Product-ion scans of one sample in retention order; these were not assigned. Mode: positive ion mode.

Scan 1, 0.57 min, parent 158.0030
| m/z | rel. int. |
|---|---|
| 125.0026 | 100 |
| 106.9921 | 44 |
| 97.0077 | 37 |
| 78.9973 | 8 |
| 134.9724 | 4 |
| 116.9617 | 4 |
| 111.9684 | 4 |
| 148.0186 | 3 |
| 158.0030 | 2 |
| 75.9357 | 2 |
| 129.9788 | 2 |
| 130.0080 | 1 |

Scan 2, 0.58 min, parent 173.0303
| m/z | rel. int. |
|---|---|
| 150.0139 | 100 |
| 122.0190 | 62 |
| 132.0034 | 20 |
| 99.0031 | 11 |
| 97.0075 | 2 |
| 104.0083 | 2 |
| 173.0298 | 2 |
| 80.9926 | 2 |
| 145.0352 | 1 |

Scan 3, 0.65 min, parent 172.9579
| m/z | rel. int. |
|---|---|
| 150.0144 | 100 |
| 122.0194 | 55 |
| 132.0037 | 14 |
| 99.0034 | 11 |
| 149.9406 | 7 |
| 97.0078 | 2 |
| 90.9034 | 2 |
| 91.0671 | 2 |
| 131.9297 | 2 |
| 145.0358 | 2 |
| 104.0085 | 2 |

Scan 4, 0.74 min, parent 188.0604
| m/z | rel. int. |
|---|---|
| 165.0445 | 100 |
| 130.0653 | 23 |
| 122.0429 | 4 |
| 188.0597 | 2 |
| 147.0023 | 2 |
| 144.0809 | 2 |
| 179.0602 | 1 |
| 147.0331 | 1 |
| 98.0967 | 1 |
| 170.1175 | 1 |

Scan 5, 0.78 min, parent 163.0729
| m/z | rel. int. |
|---|---|
| 85.0590 | 100 |
| 79.0215 | 88 |
| 132.0809 | 6 |
| 130.0652 | 4 |
| 119.0243 | 3 |
| 140.0300 | 2 |
| 106.0652 | 2 |
| 122.0428 | 1 |

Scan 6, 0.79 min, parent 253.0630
| m/z | rel. int. |
|---|---|
| 187.0220 | 100 |
| 84.9599 | 52 |
| 169.0115 | 24 |
| 205.0327 | 12 |
| 80.9481 | 12 |
| 102.9704 | 8 |
| 82.9451 | 7 |
| 210.0382 | 3 |
| 120.9810 | 3 |
| 126.8955 | 2 |
| 235.1467 | 2 |
| 153.1021 | 2 |
| 185.0075 | 1 |
| 90.9767 | 1 |
| 193.0400 | 1 |
| 186.9275 | 1 |
| 135.0032 | 1 |

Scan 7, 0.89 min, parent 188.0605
| m/z | rel. int. |
|---|---|
| 122.0431 | 100 |
| 165.0446 | 98 |
| 155.0636 | 17 |
| 113.0377 | 15 |
| 131.0484 | 15 |
| 113.0219 | 14 |
| 130.0653 | 13 |
| 146.0583 | 6 |
| 170.1176 | 4 |
| 123.0406 | 4 |
| 89.0226 | 4 |
| 84.9600 | 3 |
| 104.0165 | 3 |
| 112.0760 | 2 |
| 156.0624 | 2 |
| 170.0808 | 2 |
| 146.0420 | 2 |
| 88.0759 | 2 |
| 164.9916 | 2 |
| 128.0707 | 1 |
| 104.0322 | 1 |
| 98.0279 | 1 |

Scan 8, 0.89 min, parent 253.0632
| m/z | rel. int. |
|---|---|
| 187.0221 | 100 |
| 84.9599 | 45 |
| 169.0114 | 23 |
| 205.0327 | 12 |
| 102.9704 | 8 |
| 120.9809 | 3 |
| 210.0381 | 3 |
| 253.0648 | 2 |
| 159.0273 | 1 |

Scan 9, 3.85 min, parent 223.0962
| m/z | rel. int. |
|---|---|
| 223.0951 | 100 |
| 177.0912 | 90 |
| 205.0861 | 47 |
| 163.0755 | 27 |
| 181.0860 | 24 |
| 149.0963 | 22 |
| 121.0649 | 22 |
| 135.0806 | 21 |
| 195.1017 | 20 |
| 159.0807 | 16 |
| 205.0498 | 13 |
| 107.0856 | 13 |
| 131.0856 | 12 |
| 205.1223 | 12 |
| 177.0559 | 11 |
| 117.0700 | 10 |
| 111.0442 | 10 |
| 99.0442 | 10 |
| 163.1119 | 10 |
| 205.1414 | 9 |
| 93.0700 | 9 |
| 95.0492 | 7 |

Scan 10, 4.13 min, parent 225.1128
| m/z | rel. int. |
|---|---|
| 225.1100 | 100 |
| 165.0912 | 69 |
| 207.1015 | 65 |
| 179.1067 | 47 |
| 161.0963 | 43 |
| 119.0857 | 37 |
| 167.0704 | 28 |
| 207.1210 | 25 |
| 133.1013 | 25 |
| 189.0912 | 25 |
| 147.0806 | 24 |
| 137.0963 | 24 |
| 123.0805 | 22 |
| 99.0441 | 22 |
| 109.0649 | 21 |
| 121.0650 | 19 |
| 151.0756 | 16 |
| 95.0492 | 16 |
| 125.0599 | 15 |
| 105.0700 | 14 |
| 163.0732 | 14 |
| 93.0700 | 14 |

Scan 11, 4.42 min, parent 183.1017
| m/z | rel. int. |
|---|---|
| 123.0804 | 100 |
| 95.0856 | 76 |
| 165.0911 | 63 |
| 137.0961 | 52 |
| 119.0856 | 47 |
| 95.0492 | 31 |
| 147.0805 | 27 |
| 125.0598 | 21 |
| 107.0492 | 21 |
| 183.1039 | 20 |
| 109.1012 | 20 |
| 105.0699 | 17 |
| 141.0910 | 16 |
| 93.0699 | 16 |
| 99.0441 | 15 |
| 81.0701 | 14 |
| 109.0648 | 14 |
| 123.0442 | 11 |
| 113.9637 | 9 |
| 155.1066 | 9 |
| 121.1012 | 8 |
| 137.0599 | 7 |

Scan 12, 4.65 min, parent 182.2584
| m/z | rel. int. |
|---|---|
| 100.1121 | 100 |
| 83.0857 | 61 |

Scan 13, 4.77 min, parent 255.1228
| m/z | rel. int. |
|---|---|
| 237.1124 | 100 |
| 99.0442 | 96 |
| 191.1068 | 80 |
| 219.1379 | 74 |
| 219.1024 | 72 |
| 195.1018 | 70 |
| 237.1490 | 68 |
| 255.1212 | 62 |
| 177.0912 | 62 |
| 149.0963 | 60 |
| 135.0805 | 59 |
| 209.1177 | 57 |
| 107.0856 | 43 |
| 153.0911 | 40 |
| 133.1013 | 40 |
| 93.0700 | 38 |
| 109.0649 | 38 |
| 121.1013 | 38 |
| 97.0649 | 33 |
| 111.0442 | 33 |
| 163.1119 | 32 |
| 119.0857 | 32 |

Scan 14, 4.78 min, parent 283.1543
| m/z | rel. int. |
|---|---|
| 283.1519 | 100 |
| 265.1435 | 85 |
| 99.0442 | 78 |
| 247.1333 | 73 |
| 201.1275 | 56 |
| 219.1381 | 55 |
| 109.0650 | 41 |
| 205.1227 | 41 |
| 95.0492 | 39 |
| 177.0912 | 38 |
| 229.1224 | 37 |
| 107.0857 | 36 |
| 161.0963 | 35 |
| 123.0805 | 35 |
| 219.1025 | 35 |
| 265.1071 | 32 |
| 163.1121 | 32 |
| 135.0806 | 31 |
| 187.1119 | 31 |
| 159.1170 | 31 |
| 191.1069 | 31 |
| 93.0701 | 31 |

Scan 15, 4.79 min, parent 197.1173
| m/z | rel. int. |
|---|---|
| 179.1066 | 100 |
| 99.0442 | 68 |
| 151.1119 | 56 |
| 133.1013 | 52 |
| 137.0962 | 47 |
| 93.0700 | 40 |
| 151.0756 | 32 |
| 107.0856 | 29 |
| 119.0857 | 26 |
| 109.0649 | 23 |
| 137.0599 | 23 |
| 161.0962 | 22 |
| 95.0492 | 22 |
| 123.0805 | 21 |
| 197.1187 | 21 |
| 109.1013 | 20 |
| 95.0856 | 20 |
| 105.0700 | 19 |
| 81.0701 | 17 |
| 179.0724 | 15 |
| 121.0649 | 13 |
| 91.0543 | 12 |

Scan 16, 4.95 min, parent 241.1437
| m/z | rel. int. |
|---|---|
| 223.1332 | 100 |
| 99.0442 | 89 |
| 205.1226 | 80 |
| 107.0856 | 57 |
| 241.1418 | 55 |
| 163.1119 | 50 |
| 149.0963 | 50 |
| 121.1013 | 48 |
| 177.1275 | 48 |
| 181.0861 | 46 |
| 135.0806 | 45 |
| 159.1170 | 43 |
| 123.0805 | 43 |
| 93.0700 | 42 |
| 223.0981 | 42 |
| 195.1017 | 41 |
| 125.0598 | 41 |
| 95.0492 | 41 |
| 109.0649 | 40 |
| 191.1068 | 39 |
| 119.0857 | 38 |
| 95.0856 | 38 |

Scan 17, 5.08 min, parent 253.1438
| m/z | rel. int. |
|---|---|
| 235.1331 | 100 |
| 253.1412 | 84 |
| 101.0599 | 58 |
| 217.1228 | 53 |
| 189.1277 | 47 |
| 175.1120 | 44 |
| 102.0632 | 44 |
| 177.0912 | 39 |
| 193.1224 | 38 |
| 99.0442 | 37 |
| 133.1014 | 33 |
| 147.1170 | 32 |
| 207.1382 | 31 |
| 107.0857 | 30 |
| 109.0650 | 28 |
| 119.0858 | 27 |
| 135.0806 | 27 |
| 171.1171 | 27 |
| 147.0807 | 25 |
| 131.0858 | 24 |
| 105.0700 | 24 |
| 93.0700 | 22 |

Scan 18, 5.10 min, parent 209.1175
| m/z | rel. int. |
|---|---|
| 191.1067 | 100 |
| 163.1119 | 91 |
| 149.0963 | 86 |
| 107.0857 | 79 |
| 93.0700 | 73 |
| 135.0806 | 61 |
| 121.1013 | 60 |
| 145.1013 | 59 |
| 149.1326 | 55 |
| 95.0856 | 52 |
| 151.0756 | 46 |
| 191.1431 | 44 |
| 109.0649 | 43 |
| 131.0856 | 39 |
| 163.0755 | 38 |
| 99.0442 | 37 |
| 167.1068 | 37 |
| 107.0493 | 33 |
| 121.0649 | 33 |
| 105.0700 | 33 |
| 135.1169 | 32 |
| 153.0912 | 32 |

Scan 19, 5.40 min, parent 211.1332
| m/z | rel. int. |
|---|---|
| 193.1225 | 100 |
| 151.1119 | 63 |
| 109.0649 | 54 |
| 133.1013 | 54 |
| 147.1169 | 48 |
| 175.1119 | 44 |
| 107.0856 | 43 |
| 135.0806 | 41 |
| 165.1276 | 39 |
| 151.0756 | 36 |
| 81.0701 | 36 |
| 105.0700 | 35 |
| 93.0700 | 35 |
| 99.0442 | 33 |
| 165.0912 | 31 |
| 123.0805 | 31 |
| 109.1013 | 30 |
| 95.0856 | 28 |
| 119.0857 | 26 |
| 85.0650 | 25 |
| 193.0863 | 23 |
| 137.0962 | 22 |

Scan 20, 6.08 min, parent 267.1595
| m/z | rel. int. |
|---|---|
| 203.1434 | 100 |
| 249.1488 | 90 |
| 267.1575 | 77 |
| 231.1382 | 70 |
| 145.1013 | 62 |
| 175.1119 | 61 |
| 133.1013 | 56 |
| 189.1276 | 54 |
| 161.1327 | 44 |
| 191.1068 | 44 |
| 185.1327 | 42 |
| 207.1381 | 40 |
| 109.1013 | 35 |
| 105.0700 | 32 |
| 147.1170 | 32 |
| 85.0650 | 32 |
| 99.0442 | 31 |
| 107.0856 | 31 |
| 119.0857 | 30 |
| 109.0649 | 28 |
| 121.1013 | 27 |
| 249.1124 | 27 |

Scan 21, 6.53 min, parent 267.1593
| m/z | rel. int. |
|---|---|
| 249.1488 | 100 |
| 267.1577 | 76 |
| 203.1434 | 54 |
| 231.1384 | 54 |
| 207.1383 | 42 |
| 189.1276 | 41 |
| 123.0805 | 38 |
| 109.1013 | 36 |
| 119.0856 | 36 |
| 107.0856 | 35 |
| 109.0649 | 33 |
| 221.1538 | 33 |
| 133.1014 | 31 |
| 161.1327 | 31 |
| 145.1013 | 30 |
| 99.0442 | 30 |
| 95.0856 | 29 |
| 149.0963 | 28 |
| 93.0700 | 27 |
| 121.1013 | 26 |
| 147.1168 | 26 |
| 191.1069 | 25 |

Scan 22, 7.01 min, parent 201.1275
| m/z | rel. int. |
|---|---|
| 201.1300 | 100 |
| 157.1013 | 26 |
| 95.0856 | 19 |
| 183.1167 | 17 |
| 159.1169 | 11 |
| 81.0701 | 9 |
| 155.0856 | 8 |
| 145.1013 | 8 |
| 151.1483 | 8 |
| 109.1013 | 7 |
| 77.0058 | 7 |
| 119.0857 | 6 |
| 173.1327 | 5 |
| 183.0442 | 4 |
| 143.0856 | 4 |
| 159.0807 | 4 |
| 123.0805 | 4 |
| 107.0857 | 4 |
| 83.0857 | 4 |
| 173.0962 | 3 |
| 137.0962 | 3 |
| 168.0936 | 3 |

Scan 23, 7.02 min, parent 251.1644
| m/z | rel. int. |
|---|---|
| 251.1617 | 100 |
| 233.1536 | 79 |
| 109.1013 | 30 |
| 173.1326 | 27 |
| 147.1170 | 27 |
| 133.1013 | 26 |
| 145.1013 | 25 |
| 215.1433 | 24 |
| 191.1431 | 23 |
| 175.1119 | 22 |
| 107.0856 | 22 |
| 119.0856 | 21 |
| 99.0441 | 21 |
| 205.1589 | 21 |
| 187.1483 | 21 |
| 123.0805 | 20 |
| 95.0492 | 20 |
| 95.0856 | 19 |
| 149.0963 | 19 |
| 233.1184 | 18 |
| 105.0700 | 18 |
| 121.1013 | 18 |

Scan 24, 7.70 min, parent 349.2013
| m/z | rel. int. |
|---|---|
| 285.1849 | 100 |
| 349.1986 | 58 |
| 111.0442 | 56 |
| 331.1907 | 47 |
| 105.0700 | 37 |
| 119.0857 | 29 |
| 313.1801 | 25 |
| 229.1226 | 23 |
| 133.1013 | 22 |
| 95.0856 | 22 |
| 91.0543 | 21 |
| 205.1225 | 21 |
| 139.0755 | 17 |
| 217.1227 | 16 |
| 107.0856 | 15 |
| 295.1697 | 14 |
| 93.0700 | 14 |
| 153.0912 | 14 |
| 191.1068 | 13 |
| 187.1483 | 13 |
| 81.0701 | 13 |
| 285.1495 | 12 |

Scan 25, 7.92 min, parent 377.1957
| m/z | rel. int. |
|---|---|
| 377.1936 | 100 |
| 341.1751 | 74 |
| 301.1438 | 49 |
| 313.1805 | 39 |
| 317.1745 | 37 |
| 271.1694 | 36 |
| 107.0856 | 24 |
| 299.1645 | 19 |
| 81.0701 | 18 |
| 123.0806 | 18 |
| 95.0856 | 18 |
| 285.1848 | 17 |
| 93.0700 | 17 |
| 151.0756 | 16 |
| 255.1385 | 15 |
| 121.1013 | 15 |
| 95.0493 | 15 |
| 359.1851 | 14 |
| 273.1488 | 14 |
| 97.0649 | 14 |
| 299.1283 | 13 |
| 105.0701 | 13 |

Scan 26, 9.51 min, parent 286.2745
| m/z | rel. int. |
|---|---|
| 268.2639 | 100 |
| 286.2768 | 51 |
| 86.0603 | 30 |
| 100.0758 | 12 |
| 104.0707 | 5 |
| 85.1014 | 3 |
| 268.1650 | 2 |
| 95.0857 | 2 |
| 118.0864 | 1 |
| 109.1014 | 1 |
| 251.2009 | 1 |
| 172.1055 | 1 |
| 81.0702 | 1 |

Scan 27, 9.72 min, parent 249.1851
| m/z | rel. int. |
|---|---|
| 249.1835 | 100 |
| 231.1381 | 11 |
| 231.1746 | 10 |
| 189.1640 | 10 |
| 95.0856 | 10 |
| 107.0856 | 10 |
| 133.1013 | 10 |
| 119.0857 | 9 |
| 81.0701 | 8 |
| 121.1012 | 8 |
| 147.1170 | 8 |
| 109.1013 | 8 |
| 175.1484 | 7 |
| 93.0700 | 7 |
| 105.0700 | 6 |
| 203.1434 | 6 |
| 189.1277 | 5 |
| 203.1797 | 5 |
| 161.1327 | 5 |
| 135.1169 | 5 |
| 123.0806 | 5 |
| 145.1013 | 4 |

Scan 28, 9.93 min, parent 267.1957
| m/z | rel. int. |
|---|---|
| 267.1979 | 100 |
| 225.1852 | 68 |
| 249.1852 | 66 |
| 95.0856 | 42 |
| 81.0701 | 38 |
| 109.1013 | 29 |
| 221.1902 | 25 |
| 133.1013 | 22 |
| 107.0856 | 20 |
| 119.0857 | 19 |
| 121.1014 | 19 |
| 93.0700 | 16 |
| 123.0805 | 16 |
| 147.1169 | 16 |
| 123.1169 | 16 |
| 109.0649 | 14 |
| 135.1168 | 14 |
| 225.1277 | 14 |
| 239.2009 | 14 |
| 105.0700 | 13 |
| 137.0962 | 13 |
| 97.0649 | 13 |

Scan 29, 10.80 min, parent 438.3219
| m/z | rel. int. |
|---|---|
| 420.3112 | 100 |
| 438.3254 | 54 |
| 402.3007 | 47 |
| 318.2794 | 38 |
| 161.1326 | 38 |
| 95.0856 | 38 |
| 343.2635 | 36 |
| 378.3009 | 35 |
| 283.2422 | 33 |
| 121.1013 | 33 |
| 81.0701 | 33 |
| 107.0856 | 32 |
| 135.1168 | 30 |
| 153.1275 | 29 |
| 361.2741 | 26 |
| 149.0962 | 24 |
| 109.1013 | 23 |
| 199.1482 | 23 |
| 133.1012 | 22 |
| 379.2847 | 20 |
| 147.1169 | 20 |
| 360.2902 | 20 |

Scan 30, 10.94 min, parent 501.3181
| m/z | rel. int. |
|---|---|
| 501.3243 | 100 |
| 107.0856 | 44 |
| 81.0701 | 42 |
| 159.1171 | 40 |
| 95.0857 | 39 |
| 109.1013 | 39 |
| 121.1014 | 37 |
| 119.0858 | 32 |
| 93.0701 | 30 |
| 95.0493 | 28 |
| 127.0754 | 27 |
| 235.1695 | 25 |
| 217.1589 | 25 |
| 125.0964 | 22 |
| 161.1327 | 21 |
| 123.0806 | 21 |
| 279.2323 | 20 |
| 219.1749 | 20 |
| 133.1012 | 20 |
| 123.1170 | 19 |
| 105.0700 | 19 |
| 135.1169 | 17 |

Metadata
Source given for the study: environmental samples
Mass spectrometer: Q Exactive
Material: aerosol filter extract
Data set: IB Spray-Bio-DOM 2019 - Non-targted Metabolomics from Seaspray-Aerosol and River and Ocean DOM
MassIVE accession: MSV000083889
